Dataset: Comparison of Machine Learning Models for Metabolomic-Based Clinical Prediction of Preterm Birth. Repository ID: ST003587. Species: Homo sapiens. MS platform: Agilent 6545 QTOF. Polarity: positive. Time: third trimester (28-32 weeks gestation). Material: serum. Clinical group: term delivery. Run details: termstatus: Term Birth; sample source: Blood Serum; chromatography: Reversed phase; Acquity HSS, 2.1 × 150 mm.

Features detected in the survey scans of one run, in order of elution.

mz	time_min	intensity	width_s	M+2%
271.129	8.13	3.4e2	2	-
425.213	8.14	9.4e2	5	-
337.161	8.16	4.9e2	6	-
305.172	8.16	4.2e2	7	-
90.976	8.16	4.0e2	18	-
124.964	8.17	3.6e2	14	-
265.141	8.17	3.6e2	7	-
369.224	8.17	1.1e3	4	-
97.968	8.18	3.7e2	15	-
305.208	8.18	5.3e2	5	-
230.113	8.18	3.7e2	2	-
299.182	8.19	1.4e3	3	-
257.070	8.19	4.4e2	4	-
224.095	8.19	3.7e2	2	-
68.495	8.19	3.4e2	8	-
88.932	8.19	3.3e2	14	-
89.008	8.19	3.2e2	4	-
450.320	8.20	7.5e2	3	-
414.299	8.20	7.1e2	3	-
432.310	8.20	7.0e2	3	-
244.637	8.20	4.5e2	3	-
472.302	8.20	1.3e3	3	-
285.065	8.20	7.5e2	4	-
325.161	8.21	4.3e2	15	-
265.147	8.21	4.1e2	3	-
299.146	8.22	1.6e3	4	-
219.135	8.22	1.1e3	5	-
608.374	8.22	3.2e2	9	-
335.182	8.22	3.2e2	9	-
558.420	8.22	3.2e2	5	-
606.381	8.23	6.9e2	6	-
309.130	8.24	5.3e2	4	-
323.146	8.24	3.4e2	8	-
275.123	8.24	5.6e2	4	-
155.569	8.24	5.5e2	5	-
253.140	8.25	8.3e2	5	-
213.148	8.26	6.4e2	3	-
176.142	8.26	5.1e2	3	-
405.187	8.26	7.3e2	4	-
425.135	8.26	3.9e2	2	-
124.964	8.26	3.3e2	8	-
258.279	8.27	4.3e2	4	-
586.360	8.27	3.8e2	9	-
387.179	8.27	4.1e2	3	-
291.206	8.28	6.3e2	3	-
233.152	8.28	3.7e2	2	-
343.208	8.28	5.0e2	14	-
564.347	8.28	4.7e2	10	-
542.334	8.28	4.2e2	11	-
269.208	8.29	4.0e2	2	-
285.206	8.29	2.0e3	3	-
128.951	8.29	1.7e3	129	-
303.216	8.29	1.3e3	3	-
204.091	8.29	4.1e2	2	-
89.008	8.29	4.1e2	9	-
307.151	8.29	3.8e2	18	-
223.167	8.29	3.7e2	10	-
191.599	8.30	6.7e2	3	-
262.178	8.30	4.3e2	2	-
279.156	8.30	3.9e2	20	-
335.182	8.30	3.9e2	4	-
542.835	8.30	3.2e2	4	-
171.086	8.31	4.7e2	3	-
347.180	8.31	4.5e2	4	-
520.320	8.32	5.2e2	10	-
295.151	8.32	4.2e2	16	-
126.075	8.32	4.0e2	3	-
305.208	8.33	4.6e2	7	-
520.823	8.33	3.4e2	5	-
280.189	8.34	7.3e2	5	-
265.177	8.34	5.2e2	11	-
198.185	8.34	3.5e2	2	-
313.234	8.35	4.3e2	3	-
88.509	8.35	3.2e2	15	-
259.130	8.36	5.2e2	9	-
498.307	8.36	5.1e2	12	-
412.319	8.37	6.5e2	4	-
235.130	8.37	3.9e2	3	-
291.156	8.37	3.7e2	5	-
191.106	8.37	3.6e2	2	-
279.193	8.37	9.2e2	9	-
311.145	8.38	1.3e3	7	-
232.590	8.38	4.6e2	5	-
309.166	8.38	4.0e2	11	-
233.590	8.38	3.9e2	3	-
459.195	8.38	3.6e2	3	-
253.177	8.38	7.4e2	8	-
255.156	8.38	5.5e2	3	-
453.178	8.38	5.4e2	4	-
476.295	8.38	4.9e2	12	-
317.171	8.38	3.1e2	2	-
407.182	8.39	1.2e3	3	-
224.604	8.39	1.1e3	4	-
208.099	8.39	6.4e2	3	-
221.117	8.39	4.4e2	4	-
476.186	8.39	4.0e2	3	-
178.581	8.39	1.5e3	4	-
339.153	8.39	1.3e3	4	-
199.094	8.39	6.3e2	4	-
637.410	8.39	5.3e2	14	-
450.320	8.39	5.0e2	3	-
187.586	8.39	4.9e2	3	-
472.302	8.39	4.8e2	3	-
333.137	8.39	3.4e2	2	-
262.143	8.40	1.3e3	3	-
374.163	8.40	1.1e3	4	-
593.386	8.40	6.6e2	12	-
269.147	8.40	5.3e2	3	-
161.096	8.40	3.7e2	2	-
269.172	8.41	1.0e3	4	-
233.153	8.41	7.3e2	4	-
269.146	8.41	4.6e2	3	-
57.069	8.41	4.0e2	4	-
347.182	8.41	5.4e2	4	-
114.502	8.41	3.3e2	2	-
275.161	8.42	1.3e3	9	-
467.166	8.42	8.4e2	3	-
172.052	8.42	3.8e2	2	-
151.538	8.42	1.8e3	4	-
307.048	8.42	8.1e2	3	-
89.008	8.42	3.7e2	3	-
137.523	8.42	3.4e2	2	-
454.282	8.43	3.5e2	9	-
219.135	8.43	3.5e2	4	-
97.968	8.43	3.5e2	3	-
549.359	8.44	9.1e2	12	-
88.932	8.44	3.5e2	7	-
319.188	8.44	3.4e2	5	-
251.127	8.44	6.0e2	4	-
87.924	8.44	3.2e2	3	-
255.099	8.45	4.8e2	3	-
281.172	8.47	4.7e2	15	-
186.956	8.47	1.3e3	130	-
68.495	8.48	3.5e2	3	-
505.333	8.48	1.3e3	10	-
439.229	8.48	8.2e2	4	-
333.202	8.49	1.4e3	4	-
261.145	8.49	4.0e2	5	-
159.963	8.49	3.6e2	10	-
96.960	8.49	8.8e2	129	-
219.174	8.49	4.4e2	3	-
561.360	8.50	6.6e2	8	-
337.161	8.50	5.6e2	4	-
143.958	8.50	3.2e2	3	-
461.308	8.50	1.5e3	11	-
489.302	8.51	7.7e2	6	-
339.177	8.52	1.3e3	4	-
462.311	8.52	3.8e2	9	-
363.177	8.53	6.9e2	4	-
122.096	8.53	9.0e2	6	-
231.135	8.54	1.4e3	4	-
121.088	8.54	8.5e2	3	-
335.218	8.54	3.7e2	6	-
90.976	8.55	3.5e2	21	-
305.208	8.55	1.7e3	7	-
297.176	8.55	3.5e2	3	-
269.208	8.56	7.3e2	4	-
473.145	8.58	6.1e2	8	-
186.185	8.58	5.3e2	6	-
437.192	8.59	1.5e3	4	-
321.166	8.59	7.2e2	5	-
417.281	8.60	1.4e3	10	-
451.163	8.60	4.9e2	8	-
249.146	8.60	4.8e2	6	-
112.956	8.60	3.9e2	83	-
335.181	8.61	5.5e2	15	-
323.145	8.61	4.2e2	3	-
87.924	8.61	3.7e2	11	-
68.495	8.61	3.5e2	19	-
447.273	8.63	3.7e2	13	-
327.007	8.65	4.9e2	5	-
352.983	8.65	3.8e2	5	-
350.986	8.65	1.3e3	5	-
348.989	8.65	1.3e3	6	-
289.177	8.65	4.0e2	3	-
223.130	8.65	3.9e2	9	-
261.145	8.65	3.5e2	5	-
255.195	8.65	3.4e2	4	-
571.355	8.65	3.2e2	7	-
130.966	8.66	4.0e2	9	-
405.259	8.66	3.1e2	3	-
373.255	8.66	7.1e2	6	-
329.004	8.66	3.9e2	5	-
319.187	8.67	3.7e2	6	-
98.984	8.68	5.4e2	7	-
307.223	8.68	3.5e2	7	-
221.151	8.69	1.9e3	8	-
269.171	8.69	8.5e2	3	-
339.212	8.69	4.0e2	2	-
289.200	8.69	1.7e3	4	-
258.279	8.69	1.2e3	6	-
345.202	8.69	5.3e2	4	-
549.342	8.69	3.6e2	4	-
435.233	8.70	4.6e2	2	-
333.202	8.70	3.6e2	4	-
343.247	8.71	9.0e2	4	-
361.257	8.71	7.9e2	3	-
425.260	8.71	4.5e2	10	-
184.591	8.71	4.0e2	2	-
200.106	8.71	5.1e2	3	-
277.141	8.72	3.8e2	5	-
293.136	8.73	3.7e2	2	-
363.177	8.73	9.3e2	3	-
664.422	8.73	5.3e2	5	-
179.106	8.74	5.4e2	3	-
324.217	8.74	4.2e2	2	-
527.328	8.74	3.6e2	9	-
195.583	8.74	5.5e2	4	-
235.166	8.75	7.9e2	9	-
90.008	8.75	3.5e2	8	-
156.966	8.75	3.2e2	4	-
403.247	8.76	4.6e2	15	-
131.929	8.76	3.9e2	7	-
622.421	8.78	5.9e2	8	-
200.095	8.78	3.2e2	4	-
381.234	8.79	4.6e2	14	-
89.008	8.79	4.2e2	5	-
329.229	8.79	1.6e3	5	-
367.171	8.79	3.4e2	5	-
621.417	8.80	1.9e3	8	-
237.146	8.80	9.8e2	4	-
426.299	8.80	5.7e2	5	-
295.152	8.80	4.1e2	4	-
407.182	8.80	3.9e2	3	-
398.240	8.80	3.8e2	2	-
386.253	8.80	3.6e2	2	-
351.215	8.81	4.0e2	4	-
468.307	8.81	3.9e2	3	-
130.966	8.81	3.2e2	5	-
163.586	8.82	8.5e2	4	-
357.203	8.82	5.1e2	4	-
279.156	8.82	4.1e2	4	-
269.172	8.82	3.7e2	3	-
453.244	8.82	6.2e2	3	-
331.141	8.82	4.2e2	4	-
437.192	8.84	1.4e3	4	-
89.008	8.84	3.4e2	7	-
233.587	8.85	8.5e2	4	-
254.100	8.85	5.8e2	4	-
124.964	8.85	4.0e2	34	-
404.218	8.85	3.2e2	3	-
172.169	8.85	1.5e3	3	-
339.213	8.85	1.4e3	4	-
160.562	8.85	8.6e2	4	-
90.008	8.85	3.1e2	2	-
181.076	8.86	5.2e2	4	-
695.453	8.86	5.5e2	12	-
200.094	8.89	3.2e2	4	-
651.427	8.90	7.4e2	13	-
267.193	8.91	4.8e2	5	-
305.208	8.91	3.3e2	6	-
191.179	8.91	3.2e2	2	-
319.187	8.91	9.5e2	11	-
296.161	8.91	3.9e2	5	-
311.146	8.92	3.7e2	5	-
251.197	8.92	1.1e3	5	-
325.161	8.92	8.3e2	4	-
445.211	8.92	7.7e2	5	-
317.172	8.92	4.1e2	5	-
140.068	8.93	9.8e2	6	-
276.195	8.93	4.2e2	3	-
267.156	8.93	4.1e2	2	-
353.192	8.93	3.7e2	4	-
299.080	8.94	1.8e3	4	-
247.167	8.94	1.5e3	6	-
497.270	8.94	1.3e3	3	-
323.147	8.94	1.0e3	8	-
238.111	8.94	9.4e2	3	-
197.084	8.94	8.0e2	3	-
244.129	8.94	6.4e2	3	-
297.110	8.94	5.8e2	5	-
569.327	8.94	4.7e2	2	-
254.083	8.94	3.9e2	3	-
90.976	8.94	3.6e2	12	-
411.204	8.94	1.2e3	3	-
271.086	8.94	1.0e3	4	-
341.156	8.94	6.8e2	5	-
351.177	8.94	4.0e2	7	-
607.401	8.95	1.3e3	10	-
281.208	8.95	7.1e2	5	-
285.147	8.95	4.4e2	3	-
357.203	8.95	3.7e2	2	-
295.111	8.95	4.3e2	3	-
237.146	8.95	3.8e2	4	-
498.274	8.95	3.2e2	2	-
278.208	8.96	1.5e3	6	-
241.177	8.96	1.5e3	5	-
380.255	8.96	5.7e2	6	-
293.172	8.96	3.2e2	5	-
303.192	8.96	3.6e2	5	-
520.320	8.96	3.5e2	4	-
608.404	8.96	3.5e2	8	-
112.956	8.97	3.6e2	21	-
209.190	8.98	8.8e2	5	-
330.336	8.98	4.0e2	5	-
191.179	8.98	3.6e2	3	-
119.086	8.98	3.3e2	2	-
395.230	8.99	1.1e3	3	-
261.145	8.99	3.5e2	2	-
514.315	9.00	3.4e2	2	-
234.148	9.00	1.8e3	4	-
453.166	9.00	1.8e3	4	-
460.268	9.00	9.6e2	4	-
188.143	9.01	4.9e2	3	-
285.203	9.02	3.5e2	3	-
187.586	9.02	4.6e2	4	-
321.202	9.02	3.3e2	6	-
490.289	9.03	9.0e2	5	-
253.631	9.03	7.5e2	4	-
295.189	9.03	7.3e2	4	-
297.240	9.03	5.3e2	3	-
255.193	9.03	4.4e2	3	-
186.185	9.04	3.3e2	3	-
296.294	9.04	3.2e2	7	-
563.375	9.05	1.5e3	10	-
498.307	9.05	3.9e2	11	-
476.797	9.06	3.3e2	6	-
239.162	9.06	4.8e2	4	-
90.976	9.07	3.4e2	3	-
224.143	9.07	6.4e2	3	-
121.088	9.07	6.3e2	7	-
122.096	9.09	9.1e2	7	-
476.294	9.09	6.0e2	13	-
519.349	9.10	1.7e3	11	-
547.343	9.10	5.6e2	7	-
619.400	9.10	4.6e2	8	-
405.223	9.10	3.3e2	2	-
473.145	9.11	8.3e2	9	-
451.163	9.11	6.9e2	9	-
275.161	9.11	5.5e2	8	-
251.163	9.11	6.5e2	4	-
335.218	9.12	4.8e2	18	-
454.282	9.12	7.9e2	12	-
198.602	9.13	4.0e2	3	-
429.791	9.13	3.2e2	7	-
276.195	9.13	1.2e3	3	-
307.223	9.13	6.4e2	9	-
279.193	9.13	6.1e2	9	-
451.803	9.13	3.2e2	7	-
323.146	9.14	6.3e2	6	-
432.770	9.15	4.4e2	12	-
454.783	9.15	4.0e2	11	-
293.207	9.16	3.4e2	2	-
518.323	9.17	1.0e3	4	-
494.322	9.17	3.9e2	4	-
255.156	9.17	3.3e2	3	-
540.304	9.17	3.2e2	3	-
425.213	9.17	7.6e2	4	-
432.268	9.18	8.7e2	11	-
329.207	9.18	4.1e2	5	-
410.255	9.19	9.6e2	14	-
475.323	9.19	1.8e3	9	-
495.189	9.20	3.6e2	3	-
365.171	9.21	1.4e3	4	-
242.117	9.21	9.5e2	4	-
445.278	9.21	8.4e2	4	-
542.323	9.21	7.9e2	5	-
427.268	9.21	3.2e2	3	-
438.195	9.22	3.1e2	3	-
319.187	9.22	9.5e2	3	-
337.234	9.22	6.0e2	9	-
235.166	9.22	5.9e2	21	-
324.140	9.22	3.4e2	3	-
311.145	9.22	3.3e2	3	-
407.777	9.23	3.6e2	7	-
722.464	9.24	3.3e2	6	-
511.286	9.24	4.3e2	6	-
278.175	9.26	3.9e2	2	-
388.243	9.26	8.3e2	12	-
91.007	9.26	8.3e2	110	-
439.229	9.27	1.3e3	4	-
753.495	9.27	5.3e2	14	-
265.178	9.27	3.3e2	4	-
244.226	9.28	3.4e2	3	-
402.357	9.29	5.8e2	3	-
305.208	9.30	9.6e2	5	-
388.744	9.30	4.2e2	8	-
325.197	9.31	5.6e2	3	-
295.188	9.31	3.4e2	3	-
279.192	9.31	3.4e2	8	-
90.976	9.31	3.2e2	17	-
279.098	9.31	6.0e2	4	-
307.223	9.33	3.3e2	5	-
679.459	9.33	1.4e3	7	-
431.297	9.34	9.8e2	7	-
266.639	9.34	8.3e2	6	-
92.503	9.34	4.3e2	22	-
709.469	9.35	1.0e3	10	-
335.218	9.35	3.3e2	5	-
516.305	9.35	8.7e2	6	-
383.166	9.36	6.8e2	6	-
549.341	9.36	4.8e2	11	-
365.171	9.37	1.2e3	4	-
527.328	9.37	7.6e2	11	-
341.208	9.38	3.7e2	3	-
92.005	9.38	3.5e2	2	-
511.286	9.38	3.9e2	5	-
186.981	9.38	3.2e2	2	-
353.228	9.39	5.0e2	5	-
366.229	9.39	3.2e2	6	-
